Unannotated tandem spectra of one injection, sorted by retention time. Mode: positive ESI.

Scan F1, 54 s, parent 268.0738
m/z 148.0637 I 12;
m/z 166.0177 I 11;
m/z 179.0248 I 4;
m/z 181.0424 I 100;
m/z 182.0450 I 7;
m/z 183.0385 I 6

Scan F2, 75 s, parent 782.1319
m/z 144.0802 I 100;
m/z 145.0831 I 12;
m/z 161.1074 I 16;
m/z 622.0283 I 22;
m/z 623.0339 I 6

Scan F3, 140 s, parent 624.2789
m/z 477.9887 I 4;
m/z 540.0060 I 11;
m/z 558.0170 I 5;
m/z 622.0287 I 100

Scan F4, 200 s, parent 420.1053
m/z 120.0801 I 33;
m/z 136.0742 I 42;
m/z 150.0906 I 48;
m/z 151.0975 I 53;
m/z 168.1019 I 21;
m/z 182.0627 I 100;
m/z 195.0202 I 19;
m/z 196.0297 I 22;
m/z 239.0484 I 50;
m/z 240.0497 I 10;
m/z 343.0970 I 16;
m/z 387.1227 I 16;
m/z 402.0949 I 21;
m/z 420.1069 I 66

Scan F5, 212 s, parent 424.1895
m/z 124.0742 I 12;
m/z 138.0903 I 6;
m/z 180.1014 I 100;
m/z 181.1043 I 12;
m/z 303.1707 I 12

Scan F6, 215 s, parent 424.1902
m/z 124.0759 I 19;
m/z 125.0758 I 3;
m/z 138.0890 I 4;
m/z 180.1007 I 100;
m/z 181.1053 I 14;
m/z 303.1695 I 12

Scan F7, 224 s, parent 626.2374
m/z 301.1432 I 4;
m/z 319.1539 I 9;
m/z 394.1680 I 4;
m/z 478.9938 I 4;
m/z 497.1964 I 5;
m/z 540.0055 I 3;
m/z 541.0103 I 11;
m/z 559.0189 I 3;
m/z 622.0275 I 7;
m/z 623.0321 I 100;
m/z 624.0358 I 27

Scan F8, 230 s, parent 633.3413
m/z 180.1020 I 6;
m/z 333.0665 I 5;
m/z 630.3325 I 23;
m/z 630.8276 I 18;
m/z 631.3259 I 6;
m/z 633.3370 I 100

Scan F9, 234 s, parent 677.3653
m/z 437.2347 I 5;
m/z 481.2633 I 5;
m/z 674.3585 I 26;
m/z 674.8619 I 14;
m/z 675.3572 I 7;
m/z 675.8563 I 4;
m/z 677.3673 I 100

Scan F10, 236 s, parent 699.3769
m/z 215.1337 I 3;
m/z 393.2068 I 3;
m/z 437.2361 I 4;
m/z 569.3061 I 4;
m/z 622.0323 I 3;
m/z 696.3658 I 23;
m/z 696.8737 I 20;
m/z 697.3724 I 10;
m/z 697.8714 I 3;
m/z 699.3768 I 100

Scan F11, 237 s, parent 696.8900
m/z 89.0601 I 60;
m/z 133.0850 I 100;
m/z 525.2791 I 75;
m/z 622.0204 I 53

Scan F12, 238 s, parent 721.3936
m/z 89.0593 I 5;
m/z 177.1105 I 8;
m/z 481.2635 I 4;
m/z 622.0193 I 3;
m/z 718.3835 I 24;
m/z 718.8799 I 15;
m/z 719.3812 I 10;
m/z 721.3908 I 100

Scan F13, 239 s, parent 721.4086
m/z 89.0596 I 44;
m/z 133.0847 I 68;
m/z 177.1136 I 33;
m/z 305.1558 I 34;
m/z 472.2056 I 26;
m/z 481.2626 I 27;
m/z 525.2885 I 33;
m/z 718.3831 I 100;
m/z 718.8835 I 91;
m/z 719.3837 I 49

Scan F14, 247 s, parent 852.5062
m/z 852.5105 I 100;
m/z 852.6021 I 4

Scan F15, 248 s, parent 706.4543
m/z 277.1228 I 3;
m/z 303.1685 I 4;
m/z 343.1632 I 4;
m/z 344.1714 I 3;
m/z 629.2614 I 3;
m/z 644.0093 I 3;
m/z 706.4525 I 100

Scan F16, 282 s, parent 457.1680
m/z 91.0562 I 8;
m/z 103.0540 I 7;
m/z 117.0710 I 7;
m/z 167.0862 I 16;
m/z 181.0999 I 9;
m/z 182.0965 I 22;
m/z 210.0902 I 12;
m/z 211.1105 I 42;
m/z 212.1163 I 6;
m/z 222.0998 I 6;
m/z 238.1212 I 100;
m/z 239.1261 I 19;
m/z 268.1331 I 65;
m/z 269.1367 I 16

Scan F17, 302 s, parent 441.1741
m/z 117.0697 I 4;
m/z 196.1119 I 28;
m/z 197.1117 I 4;
m/z 224.1076 I 4;
m/z 252.1380 I 100;
m/z 253.1408 I 17;
m/z 254.1476 I 3

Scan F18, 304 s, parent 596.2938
m/z 299.1380 I 11;
m/z 578.2873 I 10;
m/z 579.2766 I 4;
m/z 594.2804 I 6;
m/z 596.2925 I 100

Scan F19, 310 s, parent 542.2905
m/z 162.0202 I 3;
m/z 162.1116 I 100;
m/z 163.1160 I 12;
m/z 339.1739 I 6;
m/z 355.2712 I 5;
m/z 381.1838 I 7;
m/z 427.1826 I 3;
m/z 465.2532 I 7;
m/z 466.2520 I 4;
m/z 483.2167 I 13;
m/z 484.2301 I 5

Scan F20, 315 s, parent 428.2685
m/z 173.1329 I 4;
m/z 199.1486 I 5;
m/z 213.1652 I 8;
m/z 227.1785 I 6;
m/z 241.1955 I 4;
m/z 245.1535 I 8;
m/z 247.1658 I 4;
m/z 261.1858 I 4;
m/z 337.2571 I 5;
m/z 355.2636 I 100;
m/z 356.2671 I 25;
m/z 357.2707 I 4;
m/z 411.2215 I 13;
m/z 412.2253 I 4

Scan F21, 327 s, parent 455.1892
m/z 210.1269 I 15;
m/z 211.1320 I 4;
m/z 266.1536 I 100;
m/z 267.1564 I 17

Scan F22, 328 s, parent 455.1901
m/z 144.1023 I 5;
m/z 210.1274 I 20;
m/z 266.1540 I 100;
m/z 267.1567 I 18;
m/z 268.1606 I 3;
m/z 277.2180 I 4

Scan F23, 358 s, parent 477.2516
m/z 357.2771 I 3;
m/z 394.2387 I 3;
m/z 395.2277 I 4;
m/z 413.2351 I 17;
m/z 414.2408 I 4;
m/z 431.2480 I 38;
m/z 432.2515 I 12;
m/z 449.2573 I 100;
m/z 450.2611 I 34;
m/z 451.2629 I 5;
m/z 467.2690 I 24;
m/z 468.2764 I 5

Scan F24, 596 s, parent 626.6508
m/z 190.9030 I 7;
m/z 415.9737 I 4;
m/z 416.9777 I 3;
m/z 456.9869 I 3;
m/z 476.9981 I 4;
m/z 477.9924 I 5;
m/z 478.9964 I 3;
m/z 541.0107 I 13;
m/z 542.0107 I 6;
m/z 559.0226 I 8;
m/z 622.0342 I 5;
m/z 623.0316 I 100;
m/z 624.0337 I 76;
m/z 625.0333 I 8

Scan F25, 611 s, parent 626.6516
m/z 190.9028 I 7;
m/z 456.9885 I 3;
m/z 477.0006 I 4;
m/z 477.9874 I 8;
m/z 478.9795 I 4;
m/z 540.0039 I 4;
m/z 541.0073 I 13;
m/z 542.0124 I 5;
m/z 559.0119 I 7;
m/z 560.0198 I 4;
m/z 622.0264 I 4;
m/z 623.0306 I 100;
m/z 624.0328 I 84;
m/z 625.0372 I 11

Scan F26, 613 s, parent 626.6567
m/z 190.9012 I 6;
m/z 393.9745 I 4;
m/z 394.9764 I 3;
m/z 477.0042 I 5;
m/z 478.9872 I 5;
m/z 540.0095 I 4;
m/z 541.0110 I 12;
m/z 542.0101 I 8;
m/z 559.0157 I 5;
m/z 560.0179 I 5;
m/z 622.0334 I 5;
m/z 623.0303 I 100;
m/z 624.0344 I 67;
m/z 625.0343 I 9

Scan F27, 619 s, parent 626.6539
m/z 190.8994 I 12;
m/z 394.9756 I 3;
m/z 415.9690 I 3;
m/z 476.9927 I 5;
m/z 477.9942 I 5;
m/z 478.9915 I 6;
m/z 540.0100 I 4;
m/z 541.0127 I 12;
m/z 542.0181 I 4;
m/z 559.0179 I 3;
m/z 622.0272 I 3;
m/z 623.0314 I 100;
m/z 624.0333 I 76;
m/z 625.0399 I 9

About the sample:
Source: Homo sapiens
Mass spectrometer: impact
Run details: treatment: surgery (ileocolonic resection or colectomy); material: feces; clinical group: Crohn's disease
Title: SEED Grants - IBD Fecal
